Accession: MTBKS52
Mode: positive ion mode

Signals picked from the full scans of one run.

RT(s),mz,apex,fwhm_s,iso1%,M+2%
420,143.955,1.1e1,6,-,-
420,149.949,1.0e1,5,-,-
420,362.123,1.0e1,3,-,-
421,497.142,5.7e1,4,-,-
422,102.090,2.7e1,11,-,-
422,154.996,3.6e1,9,-,-
423,143.960,1.6e1,6,-,-
423,142.961,1.3e1,4,-,-
424,714.061,4.6e1,3,56,-
424,201.009,2.5e1,7,-,-
425,430.000,3.1e1,2,-,-
425,426.025,2.0e1,3,-,-
426,143.964,1.7e1,6,-,-
426,111.981,2.7e1,6,-,-
427,112.962,1.6e1,13,-,-
427,159.961,1.5e1,7,-,-
428,145.930,1.4e1,7,-,-
429,171.101,2.3e1,4,-,-
429,475.339,1.4e1,3,-,-
429,159.116,6.1e1,4,-,-
429,487.342,6.0e1,3,-,-
429,387.147,3.7e1,6,-,-
429,775.277,2.9e1,4,-,-
429,265.214,2.2e1,5,-,-
430,621.430,6.0e1,2,-,-
430,196.145,5.5e1,4,-,-
430,594.285,5.0e1,4,-,-
430,1092.503,4.6e1,3,-,-
430,692.370,4.4e1,4,-,-
430,506.352,4.2e1,3,-,-
430,133.101,3.7e1,3,-,-
430,312.226,1.2e1,3,-,-
430,249.141,1.1e1,3,-,-
430,558.176,1.7e1,3,-,-
430,121.103,1.2e1,4,-,-
431,557.164,5.1e1,4,-,-
432,110.015,2.3e1,5,-,-
432,158.002,1.0e1,5,-,-
433,497.146,5.0e1,4,-,-
433,111.984,2.8e1,4,-,-
